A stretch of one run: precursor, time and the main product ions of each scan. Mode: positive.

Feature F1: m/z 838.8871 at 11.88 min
m/z | RelativeIntensity %
780.2006 | 8
771.4833 | 17
770.8438 | 11
702.8651 | 44
691.4091 | 9
634.8853 | 9
616.5588 | 7
571.4024 | 8
567.8801 | 8
566.8857 | 23
526.3088 | 8
498.9019 | 11
456.8297 | 8
431.9173 | 10
431.3069 | 8
430.9144 | 24
362.9267 | 17
232.1122 | 8
226.9514 | 100
200.9560 | 8
158.9595 | 33
129.9855 | 14

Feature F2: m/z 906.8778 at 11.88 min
m/z | RelativeIntensity %
904.6476 | 12
904.5707 | 23
903.5654 | 23
902.7656 | 10
770.8593 | 24
702.8595 | 20
634.8781 | 35
575.2773 | 10
566.8947 | 13
537.2551 | 10
520.2462 | 10
506.2713 | 10
505.2284 | 10
498.8992 | 10
430.9167 | 47
362.9283 | 53
336.9292 | 11
294.9330 | 12
227.9585 | 15
226.9503 | 100
158.9600 | 28
74.9603 | 11

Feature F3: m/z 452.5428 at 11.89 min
m/z | RelativeIntensity %
450.7028 | 49
450.3823 | 82
450.2725 | 84
450.2104 | 69
450.0951 | 78
449.8418 | 78
449.3438 | 94
449.2730 | 73
449.1877 | 82
435.2799 | 82
419.2402 | 71
413.2711 | 73
393.2015 | 90
389.1628 | 80
385.1721 | 96
320.8600 | 100
301.3268 | 100
286.7010 | 100
214.2547 | 94
190.9767 | 84

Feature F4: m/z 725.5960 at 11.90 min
m/z | RelativeIntensity %
702.8512 | 24
687.5261 | 24
686.4393 | 66
685.4367 | 100
679.4247 | 21
642.4292 | 21
592.8072 | 42
524.8196 | 33
522.8262 | 21
517.4111 | 21
483.2085 | 23
430.9143 | 33
413.2064 | 21
392.8740 | 21
373.2738 | 23
353.2504 | 23
294.9589 | 33
226.9511 | 21
218.9325 | 21
216.0911 | 30
200.9496 | 28
174.0286 | 24

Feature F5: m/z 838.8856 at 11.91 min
m/z | RelativeIntensity %
834.6251 | 11
771.4777 | 10
769.5843 | 10
702.8605 | 27
634.8807 | 26
567.0757 | 7
566.8937 | 23
561.5015 | 8
498.8946 | 10
494.2251 | 7
430.9120 | 32
393.2207 | 7
362.9271 | 18
326.8769 | 7
310.8355 | 7
294.9382 | 12
291.2308 | 7
287.0782 | 7
227.9567 | 23
226.9503 | 100
223.1310 | 7
218.9204 | 9

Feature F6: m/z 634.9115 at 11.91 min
m/z | RelativeIntensity %
633.3265 | 10
632.4945 | 9
631.4795 | 17
553.3113 | 14
511.5688 | 10
510.5679 | 10
498.9065 | 18
496.9633 | 9
494.5703 | 9
466.5623 | 9
430.9156 | 38
363.9337 | 9
362.9263 | 64
337.9258 | 10
285.3038 | 10
271.1066 | 10
265.9671 | 9
246.1917 | 9
237.1451 | 11
226.9531 | 100
226.8327 | 10
158.9622 | 54

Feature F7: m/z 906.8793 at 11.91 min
m/z | RelativeIntensity %
904.5649 | 11
903.6443 | 10
903.5658 | 16
770.8417 | 17
702.8607 | 23
634.8777 | 24
631.2631 | 8
606.2897 | 9
566.8937 | 13
517.3470 | 9
500.9200 | 7
494.5733 | 19
460.2044 | 9
430.9113 | 19
403.2533 | 9
363.9296 | 10
362.9248 | 39
351.3299 | 10
294.9352 | 21
227.9522 | 11
226.9516 | 100
158.9609 | 15

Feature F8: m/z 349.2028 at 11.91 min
m/z | RelativeIntensity %
347.2536 | 65
347.1665 | 100
304.2841 | 81
303.9439 | 94
281.0336 | 63
262.1566 | 63
258.1408 | 57
172.0152 | 62

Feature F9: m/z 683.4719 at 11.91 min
m/z | RelativeIntensity %
681.5258 | 100
681.4196 | 12
679.9115 | 9
665.4683 | 9
614.9578 | 9
598.5884 | 8
598.4554 | 15
557.4482 | 10
520.5934 | 8
484.0526 | 9
439.2206 | 8
419.2234 | 8
411.3832 | 11
411.1128 | 9
387.3347 | 9
374.2968 | 9
341.0281 | 9
291.2410 | 9
226.9472 | 11
206.8900 | 8
179.0075 | 9
133.0140 | 9

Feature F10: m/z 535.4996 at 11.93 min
m/z | RelativeIntensity %
533.5323 | 40
533.4257 | 71
532.3250 | 39
494.5260 | 45
486.3674 | 44
455.3135 | 44
453.7841 | 54
398.2252 | 55
362.9289 | 41
332.1806 | 40
327.8456 | 39
298.2662 | 48
284.2922 | 93
275.1524 | 38
265.9653 | 100
262.8629 | 43
258.0800 | 49
254.2797 | 42
228.9600 | 38
226.9526 | 45
207.1754 | 41
129.9887 | 59

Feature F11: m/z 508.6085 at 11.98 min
m/z | RelativeIntensity %
506.6590 | 38
505.3316 | 56
503.4609 | 44
494.4869 | 36
493.4738 | 100
492.5394 | 38
492.4722 | 97
469.3683 | 36
459.2131 | 39
447.8877 | 36
437.2412 | 35
372.8994 | 36
282.2787 | 63
264.2968 | 34
264.2680 | 35
257.2634 | 34
256.3015 | 34
252.2613 | 35
226.9460 | 57
215.0354 | 42
200.0280 | 38
158.9595 | 66

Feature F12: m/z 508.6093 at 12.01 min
m/z | RelativeIntensity %
505.5143 | 39
505.3308 | 48
492.4770 | 87
462.3333 | 41
437.2393 | 50
434.2462 | 45
421.2318 | 47
383.8799 | 46
371.1653 | 72
303.2955 | 41
302.2808 | 43
285.2770 | 41
284.2986 | 39
264.2709 | 100
256.2620 | 64
252.2729 | 40
237.2391 | 59
236.2383 | 79
224.2384 | 75
216.9226 | 40
183.0996 | 47
129.9877 | 43

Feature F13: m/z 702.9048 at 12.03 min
m/z | RelativeIntensity %
701.3918 | 15
700.4674 | 14
699.5646 | 16
663.4313 | 8
634.9287 | 8
566.8888 | 17
499.8995 | 8
498.8996 | 21
462.3073 | 8
449.3009 | 13
430.9121 | 71
415.3203 | 9
401.2812 | 8
364.9299 | 8
362.9251 | 39
361.1410 | 8
330.2499 | 9
294.9389 | 15
236.0949 | 8
227.0246 | 8
226.9503 | 100
158.9621 | 53

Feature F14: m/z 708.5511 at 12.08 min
m/z | RelativeIntensity %
705.5975 | 7
665.6186 | 13
664.6201 | 30
663.6148 | 65
663.4094 | 5
609.5469 | 7
608.5453 | 7
607.5416 | 9
553.4727 | 7
552.4662 | 11
551.4592 | 55
497.3888 | 6
496.3898 | 38
495.3857 | 100
440.3051 | 8
439.3126 | 24
433.0259 | 6
383.2371 | 7
379.3540 | 6
338.0159 | 6
269.0237 | 7
147.1478 | 6

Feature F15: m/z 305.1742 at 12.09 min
m/z | RelativeIntensity %
303.2657 | 73
303.1989 | 100

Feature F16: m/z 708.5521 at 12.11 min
m/z | RelativeIntensity %
665.6235 | 7
664.6263 | 25
663.6193 | 59
608.5436 | 8
607.5419 | 17
553.4645 | 6
552.4712 | 14
551.4670 | 45
497.3945 | 7
496.3935 | 47
495.3897 | 100
440.3145 | 7
439.3121 | 25
383.2314 | 5

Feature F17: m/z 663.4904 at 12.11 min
m/z | RelativeIntensity %
661.6448 | 20
661.5519 | 12
660.6886 | 18
608.5571 | 19
607.5375 | 29
531.0767 | 12
497.3887 | 14
496.3906 | 15
495.3864 | 100
439.3081 | 38
431.0189 | 16
383.2419 | 12
363.0194 | 12
327.1532 | 17
307.1778 | 20
295.0148 | 17
235.1953 | 11
227.0077 | 46
195.1122 | 13
184.9358 | 12
159.0015 | 25
103.0827 | 18

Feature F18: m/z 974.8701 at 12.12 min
m/z | RelativeIntensity %
911.8830 | 12
839.0475 | 18
758.1080 | 11
703.0369 | 12
687.6558 | 11
685.6127 | 37
567.0302 | 15
431.0190 | 17
389.9670 | 11
363.0201 | 27
327.3044 | 11
315.1777 | 24
313.2378 | 11
311.3305 | 22
309.3080 | 10
309.2468 | 11
309.2049 | 21
228.0082 | 10
227.0080 | 100
200.0759 | 10
179.1643 | 14
158.9996 | 21

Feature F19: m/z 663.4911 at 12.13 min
m/z | RelativeIntensity %
661.4634 | 22
609.3997 | 26
608.3967 | 34
608.1901 | 12
607.3920 | 85
594.9078 | 10
552.3296 | 15
551.3269 | 52
497.2747 | 17
496.2657 | 88
495.2631 | 100
465.4366 | 10
440.2036 | 29
439.2012 | 70
430.9963 | 10
430.9126 | 12
393.3155 | 10
362.9249 | 57
337.1944 | 9
294.9363 | 14
226.9500 | 61
167.1427 | 9

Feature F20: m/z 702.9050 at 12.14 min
m/z | RelativeIntensity %
702.8957 | 8
700.4144 | 9
699.9897 | 9
698.9826 | 12
663.4512 | 53
607.3929 | 37
566.8864 | 33
551.3275 | 95
498.9005 | 25
495.2636 | 88
439.2011 | 35
430.9149 | 100
383.1411 | 8
363.9331 | 8
362.9251 | 32
294.9367 | 19
279.1949 | 9
226.9511 | 70
195.0994 | 10
159.9652 | 10
158.9639 | 39
114.0693 | 8

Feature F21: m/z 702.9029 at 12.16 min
m/z | RelativeIntensity %
701.4020 | 35
699.9912 | 27
664.4545 | 8
663.4542 | 100
656.4411 | 8
637.9052 | 10
607.3897 | 37
566.8919 | 22
565.3793 | 8
551.4206 | 8
551.3245 | 65
498.8995 | 24
495.2629 | 79
440.1964 | 9
439.2053 | 42
431.9150 | 21
430.9126 | 53
383.1335 | 10
362.9235 | 34
279.2044 | 10
226.9514 | 77
158.9621 | 58

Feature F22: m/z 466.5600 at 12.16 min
m/z | RelativeIntensity %
464.5389 | 53
464.2996 | 54
463.7783 | 100
463.2941 | 31
463.1929 | 41
428.9940 | 54
365.8196 | 68
311.2317 | 45
298.9708 | 40
265.9628 | 66
246.0757 | 48
242.2823 | 33
226.9509 | 69
158.9622 | 94

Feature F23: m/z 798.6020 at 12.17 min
m/z | RelativeIntensity %
798.6137 | 11
795.6313 | 9
795.5370 | 8
740.6523 | 6
686.4387 | 6
685.4315 | 11
497.3663 | 7
495.2734 | 6
466.3165 | 13
463.8785 | 7
463.7821 | 12
463.2786 | 7
430.9270 | 9
362.9254 | 13
263.1142 | 8
226.9479 | 18
158.9638 | 8
138.0944 | 14
137.1101 | 15
136.1112 | 100
135.0807 | 8
132.0720 | 7

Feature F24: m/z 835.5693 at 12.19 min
m/z | RelativeIntensity %
771.0452 | 10
766.7689 | 11
703.0420 | 29
635.0400 | 14
567.0361 | 21
555.5706 | 7
503.9520 | 9
499.0177 | 10
431.0183 | 20
364.0208 | 8
363.0204 | 22
345.3150 | 8
244.0010 | 8
227.0074 | 83
176.1853 | 7
174.1256 | 29
173.1480 | 8
173.1197 | 100
170.1555 | 8
169.1340 | 9
159.0050 | 30
135.1199 | 8

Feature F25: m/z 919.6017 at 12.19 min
m/z | RelativeIntensity %
917.7683 | 7
805.0566 | 10
686.6197 | 8
685.6090 | 15
661.4431 | 8
575.4079 | 9
493.3774 | 7
438.5106 | 7
295.0151 | 7
262.1957 | 8
261.1923 | 17
260.1901 | 7
259.1431 | 10
258.1655 | 28
257.2011 | 13
257.1632 | 100
256.1920 | 7
252.1806 | 7
244.0756 | 7
227.0066 | 26
219.1646 | 7
184.9500 | 8

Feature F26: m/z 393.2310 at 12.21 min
m/z | RelativeIntensity %
391.3964 | 28
391.3501 | 13
390.4606 | 14
390.3819 | 13
362.3778 | 20
326.2945 | 12
325.2198 | 12
323.2915 | 15
271.2115 | 19
266.0951 | 16
259.0787 | 14
244.0598 | 12
228.0650 | 14
227.0655 | 100
217.0327 | 12
213.0333 | 12
202.1036 | 13
191.0790 | 12
189.1794 | 15
179.0771 | 12
159.0422 | 68
149.1048 | 13

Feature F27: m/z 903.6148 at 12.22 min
m/z | RelativeIntensity %
900.2398 | 12
785.9836 | 10
771.2377 | 16
767.9656 | 10
703.2280 | 36
685.7707 | 13
661.6309 | 10
635.1846 | 31
624.7928 | 10
589.7391 | 10
575.5530 | 18
567.1719 | 12
505.4620 | 9
489.1516 | 11
432.1342 | 9
431.1320 | 37
407.2056 | 10
363.1090 | 48
295.0193 | 10
264.8139 | 11
245.2239 | 13
227.0647 | 100

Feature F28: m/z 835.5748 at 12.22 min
m/z | RelativeIntensity %
833.9766 | 11
771.2471 | 15
767.3755 | 10
714.8301 | 10
703.2236 | 51
636.2036 | 16
608.6955 | 10
567.1776 | 47
559.1616 | 10
499.1530 | 20
432.1418 | 11
431.1325 | 35
363.1077 | 24
358.3455 | 11
295.0823 | 14
227.0659 | 100
226.9149 | 10
187.1095 | 9
177.2251 | 10
175.2020 | 10
174.1681 | 21
173.1641 | 68

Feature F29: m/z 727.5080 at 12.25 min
m/z | RelativeIntensity %
687.7908 | 11
686.7867 | 49
685.7833 | 100

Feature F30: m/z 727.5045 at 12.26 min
m/z | RelativeIntensity %
687.7855 | 11
686.7858 | 47
685.7836 | 100

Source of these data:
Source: Cyanobacteria
Acquired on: maXis
Preparation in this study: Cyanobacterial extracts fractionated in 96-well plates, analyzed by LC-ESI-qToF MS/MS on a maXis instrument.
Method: LC-ESI-qToF MS/MS, maXis
Study: Cyanobacteria
